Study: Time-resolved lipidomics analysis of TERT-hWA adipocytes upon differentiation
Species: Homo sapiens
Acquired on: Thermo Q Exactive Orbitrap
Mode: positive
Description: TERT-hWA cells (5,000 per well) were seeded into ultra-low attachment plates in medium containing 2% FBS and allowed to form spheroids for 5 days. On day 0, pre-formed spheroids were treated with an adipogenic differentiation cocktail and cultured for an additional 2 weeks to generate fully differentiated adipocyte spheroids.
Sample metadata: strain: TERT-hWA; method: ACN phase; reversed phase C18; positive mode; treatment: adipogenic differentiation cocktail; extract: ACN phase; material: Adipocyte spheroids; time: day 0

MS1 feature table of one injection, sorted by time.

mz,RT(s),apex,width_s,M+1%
794.5707,559,1.0e5,48,63
715.5752,559,4.9e4,24,-
385.1840,559,3.8e4,155,-
295.1155,559,3.5e4,112,-
392.2653,559,3.1e4,48,-
719.5710,562,8.1e4,19,-
476.9058,562,3.2e4,48,-
281.1364,562,3.1e4,75,-
776.8071,565,3.6e4,53,-
572.4886,567,1.1e5,16,-
762.5288,567,1.0e5,29,48
760.2016,567,6.7e4,16,63
565.3874,567,6.5e4,11,-
664.5280,567,5.1e4,27,-
399.1782,567,4.4e4,273,-
339.1417,567,3.9e4,230,-
740.5226,567,3.8e4,13,-
719.8546,567,3.7e4,59,-
402.8248,567,3.2e4,24,-
309.1677,567,3.2e4,35,-
964.7852,567,3.1e4,27,-
538.8004,567,2.7e4,21,-
592.4579,570,1.5e5,11,-
780.5199,570,1.2e5,11,-
735.4631,570,1.1e5,11,-
297.1850,570,8.7e4,11,-
677.3847,570,6.2e4,11,-
666.6036,570,4.5e4,13,-
635.8794,570,3.3e4,16,-
317.1360,570,2.9e4,21,-
770.8514,573,1.2e5,310,-
828.8102,573,8.0e4,276,-
812.5457,573,7.6e4,19,-
752.5566,573,3.9e4,19,-
838.5594,573,3.6e4,11,-
974.8138,573,3.4e4,13,-
316.1755,573,3.3e4,48,-
367.1732,573,3.2e4,43,-
820.7791,573,3.1e4,40,-
460.3063,573,2.9e4,27,-
640.5882,575,5.5e4,27,-
567.8921,575,4.5e4,257,-
337.2350,575,3.6e4,56,-
257.0998,575,3.4e4,77,-
416.8129,578,3.8e4,24,-
352.1029,578,3.5e4,51,-
366.2640,578,3.1e4,83,-
770.5691,581,1.6e5,46,49
790.5390,581,1.4e5,16,50
285.1310,581,5.3e4,284,-
468.8151,581,3.7e4,21,-
766.7792,581,3.6e4,45,-
777.8128,581,3.4e4,11,-
764.5232,583,1.4e5,13,-
906.6070,583,1.3e5,13,53
788.5442,583,1.2e5,40,53
764.5587,583,1.0e5,24,53
414.3129,583,4.0e4,75,-
343.1727,583,3.5e4,24,-
326.2540,583,3.1e4,61,-
691.5755,586,6.7e4,19,-
251.1641,586,4.4e4,243,-
271.1531,586,4.2e4,86,-
253.2160,586,4.1e4,214,-
820.5854,586,3.9e4,37,-
296.2071,586,3.4e4,35,-
259.2053,586,3.2e4,21,-
792.5892,589,7.9e4,38,-
510.4883,589,7.7e4,11,-
793.5465,591,1.4e5,27,-
744.4952,591,8.6e4,11,-
776.6055,591,7.3e4,11,-
759.6225,591,7.3e4,16,-
818.5885,591,6.9e4,13,-
898.5549,591,6.7e4,19,-
856.5822,591,5.1e4,16,-
304.2121,591,4.9e4,447,-
702.5367,591,4.6e4,80,-
420.2600,591,3.9e4,316,-
541.4509,591,3.7e4,195,-
585.4764,591,3.3e4,21,-
728.5206,594,1.4e5,22,43
896.6033,594,1.2e5,21,50
738.5933,594,8.2e4,16,-
964.5903,594,6.0e4,16,-
872.5380,594,5.5e4,16,-
861.5315,594,5.3e4,16,-
319.2242,594,4.0e4,129,-
703.6264,594,3.5e4,11,-
294.1912,594,3.3e4,30,-
558.4866,597,1.1e5,11,-
536.5040,597,1.1e5,13,-
517.4258,597,4.7e4,30,-
539.4076,597,4.3e4,27,-
283.1904,597,4.1e4,198,-
283.1752,597,3.6e4,43,-
767.5775,599,4.9e4,14,-
312.2301,599,3.5e4,24,-
332.0054,599,2.9e4,27,-
814.5600,602,1.5e5,19,44
